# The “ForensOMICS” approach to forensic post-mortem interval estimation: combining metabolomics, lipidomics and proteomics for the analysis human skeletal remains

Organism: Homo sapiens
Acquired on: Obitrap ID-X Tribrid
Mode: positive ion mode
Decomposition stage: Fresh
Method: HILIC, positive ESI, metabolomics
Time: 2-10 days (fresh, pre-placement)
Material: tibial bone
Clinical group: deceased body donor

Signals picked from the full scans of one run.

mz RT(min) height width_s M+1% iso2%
269.0016 4.44 1.2e5 8 - -
568.3984 4.44 1.0e5 3 - -
405.0628 4.44 9.1e4 7 - -
471.0219 4.44 9.1e4 7 - -
285.1547 4.44 8.4e4 8 - -
300.0366 4.44 8.2e4 7 - -
463.0786 4.44 8.2e4 5 - -
625.7269 4.44 7.3e4 31 - -
433.0939 4.44 7.3e4 5 - -
239.0460 4.44 7.0e4 6 - -
268.1282 4.44 5.3e4 11 - -
192.1587 4.44 5.1e4 5 - -
393.1741 4.44 5.0e4 8 - -
221.0161 4.45 1.7e5 8 - -
200.1023 4.46 1.9e5 7 - -
183.0758 4.47 1.6e5 7 - -
223.0142 4.47 7.5e4 7 - -
286.1753 4.47 5.1e4 4 - -
237.0348 4.48 3.1e5 7 - -
267.0037 4.48 2.7e5 8 - -
128.0814 4.48 9.0e4 5 - -
240.0407 4.49 3.6e5 7 - -
484.0171 4.49 1.7e5 7 16 -
239.0328 4.49 1.5e5 7 - -
539.0481 4.49 1.4e5 2 - -
316.1969 4.49 8.8e4 6 - -
456.2445 4.49 8.0e4 7 - -
494.3212 4.49 7.3e4 11 - -
422.0521 4.49 5.8e4 7 - -
293.1211 4.50 3.3e5 8 13 -
197.0914 4.50 9.4e4 6 - -
254.1127 4.51 2.5e5 7 12 -
271.1392 4.51 2.0e5 6 10 -
157.0602 4.53 1.6e5 8 - -
329.1922 4.53 6.4e4 7 - -
203.1383 4.54 8.8e4 6 - -
182.0894 4.55 1.4e5 5 - -
143.0810 4.55 1.1e5 6 - -
329.1809 4.56 1.0e5 8 - -
181.1441 4.56 9.1e4 5 - -
505.3885 4.58 4.0e5 74 - -
482.3593 4.58 3.3e5 6 21 -
638.4695 4.58 3.2e5 14 - -
195.1598 4.58 1.9e5 6 - -
592.4178 4.58 1.8e5 18 - -
513.8872 4.58 1.7e5 17 - -
201.1591 4.58 1.6e5 6 - -
567.0252 4.58 1.5e5 6 - -
553.7232 4.58 1.5e5 4 69 -
173.4595 4.58 1.3e5 3 - -
389.2570 4.58 1.2e5 7 - -
549.0603 4.58 1.0e5 9 - -
523.6679 4.58 9.7e4 2 - -
593.0864 4.58 9.7e4 6 - -
524.7071 4.58 7.7e4 5 - -
598.0837 4.58 7.2e4 6 - -
708.5100 4.58 6.4e4 7 - -
666.1289 4.58 6.2e4 8 - -
539.7166 4.58 6.1e4 10 - -
582.3692 4.58 6.0e4 15 - -
653.4119 4.58 5.9e4 4 - -
467.8016 4.58 5.8e4 11 - -
887.6067 4.58 5.2e4 5 - -
397.2074 4.59 8.1e4 14 - -
351.1632 4.59 6.6e4 10 - -
312.1544 4.59 5.0e4 9 - -
173.4618 4.61 9.3e4 4 - -
400.2182 4.61 6.3e4 13 - -
118.1222 4.61 5.8e4 6 - -
244.1283 4.62 7.5e4 7 - -
150.0769 4.62 6.0e4 6 - -
144.1126 4.64 1.3e5 6 - -
281.1212 4.64 5.4e4 8 - -
422.2004 4.65 8.6e4 9 - -
173.1278 4.65 6.0e4 6 - -
199.1434 4.65 5.9e4 6 - -
266.1102 4.66 1.1e5 7 - -
158.1169 4.66 6.9e4 4 - -
307.1368 4.66 5.1e4 9 - -
126.0544 4.67 4.1e5 3 - -
170.1281 4.67 2.6e5 6 - -
159.0758 4.67 6.3e4 5 - -
280.1258 4.68 7.9e4 6 - -
134.1170 4.68 6.7e4 9 - -
666.4665 4.68 6.3e4 4 - -
569.0672 4.68 5.6e4 9 - -
383.1918 4.68 5.1e4 9 - -
285.1547 4.68 5.0e4 9 - -
173.4599 4.70 8.7e4 8 - -
181.0577 4.70 6.5e4 7 - -
110.0708 4.70 5.1e4 4 - -
216.0970 4.71 1.8e5 5 - -
199.0706 4.71 1.4e5 5 - -
246.1439 4.71 7.9e4 9 - -
254.0528 4.71 6.5e4 5 - -
171.0757 4.72 5.1e4 5 - -
813.5703 4.73 3.5e5 43 - -
668.4801 4.73 2.3e5 3 - -
563.4013 4.73 2.1e5 50 - -
607.0925 4.73 1.9e5 2 - -
552.6846 4.73 1.6e5 19 - -
493.6490 4.73 1.5e5 13 - -
578.4118 4.73 1.5e5 2 - -
727.0228 4.73 1.4e5 4 - -
355.1604 4.73 1.4e5 5 - -
365.1427 4.73 1.3e5 5 - -
300.2007 4.73 1.2e5 57 - -
363.1649 4.73 1.1e5 8 - -
841.5203 4.73 1.1e5 2 - -
538.3433 4.73 1.1e5 3 - -
636.7779 4.73 9.3e4 5 - -
343.1603 4.73 7.8e4 5 - -
127.0861 4.73 7.6e4 10 - -
377.1426 4.73 7.4e4 6 - -
624.9551 4.73 6.7e4 5 - -
208.1324 4.73 6.7e4 6 - -
887.6066 4.73 6.3e4 4 - -
627.0997 4.73 5.9e4 4 80 -
385.1477 4.73 5.9e4 6 - -
492.8150 4.73 5.8e4 11 - -
268.1265 4.73 5.6e4 8 - -
761.5366 4.73 5.5e4 3 - -
379.1604 4.73 5.2e4 14 - -
378.1741 4.73 5.2e4 6 - -
315.1650 4.73 5.2e4 4 - -
339.1654 4.74 7.1e4 28 - -
292.1259 4.75 5.0e4 8 - -
309.0947 4.77 5.9e4 5 - -
534.0508 4.78 1.8e5 3 - -
271.1391 4.78 1.6e5 6 - -
270.1438 4.78 1.5e5 8 - -
189.1226 4.78 1.4e5 5 - -
478.9737 4.78 1.3e5 2 - -
611.0512 4.78 1.3e5 5 - -
329.1921 4.78 1.3e5 3 - -
183.0757 4.78 1.3e5 6 - -
843.5807 4.78 1.3e5 2 - -
226.1178 4.78 1.3e5 6 - -
622.1025 4.78 1.2e5 5 - -
583.0735 4.78 1.2e5 7 - -
539.3823 4.78 1.2e5 4 - -
113.0898 4.78 1.1e5 8 - -
776.4840 4.78 9.2e4 5 - -
514.2257 4.78 8.5e4 5 - -
690.9944 4.78 7.9e4 2 - -
316.1969 4.78 7.7e4 6 - -
519.0406 4.78 6.6e4 7 - -
170.0917 4.78 6.4e4 10 - -
287.2319 4.78 6.3e4 5 - -
300.1544 4.78 6.1e4 9 - -
968.1623 4.78 6.0e4 6 - -
430.2285 4.78 5.9e4 11 - -
408.3676 4.78 5.7e4 28 - -
341.1808 4.78 5.5e4 9 - -
479.6423 4.78 5.4e4 18 - -
885.5473 4.78 5.3e4 5 71 -
537.5336 4.78 5.2e4 22 - -
492.2441 4.78 4.0e5 6 24 -
145.0966 4.80 2.2e5 9 - -
130.0970 4.81 1.6e5 5 - -
173.4619 4.81 1.2e5 2 - -
261.1299 4.81 6.0e4 16 - -
757.0338 4.81 6.0e4 8 - -
371.1920 4.81 5.9e4 12 - -
217.1044 4.81 5.2e4 13 - -
166.0717 4.82 2.0e5 6 - -
666.1296 4.82 5.3e4 5 - -
173.4584 4.86 1.1e5 5 - -
245.1598 4.86 6.0e4 6 - -
256.1283 4.86 5.8e4 12 - -
129.0783 4.86 5.6e4 5 - -
597.0449 4.86 5.3e4 14 - -
312.1543 4.87 1.6e5 6 - -
468.2441 4.87 7.4e4 7 - -
553.0189 4.87 6.5e4 4 - -
138.0656 4.87 5.9e4 9 - -
351.1630 4.88 2.0e5 13 - -
442.2286 4.88 1.3e5 12 - -
311.1702 4.88 1.3e5 6 - -
554.3918 4.88 5.8e4 24 - -
367.1971 4.88 5.3e4 10 - -
105.0653 4.88 5.1e4 5 - -
644.4566 4.88 5.1e4 10 - -
330.1648 4.89 8.3e4 9 - -
128.0855 4.90 6.3e4 5 - -
245.1850 4.91 7.9e4 15 - -
199.1070 4.92 7.0e4 8 - -
626.0612 4.92 5.1e4 17 - -
158.1533 4.93 2.9e5 5 10 -
267.1054 4.94 2.8e5 6 12 -
171.1234 4.94 1.9e5 6 - -
174.1230 4.94 1.8e5 5 - -
279.1693 4.94 1.7e5 6 - -
228.0970 4.94 1.7e5 6 - -
212.1022 4.94 1.7e5 7 - -
218.1379 4.94 9.9e4 7 - -
245.1235 4.94 6.5e4 6 - -
230.1126 4.94 5.2e4 9 - -
200.1022 4.94 5.1e4 7 - -
924.6394 4.94 5.0e4 5 - -
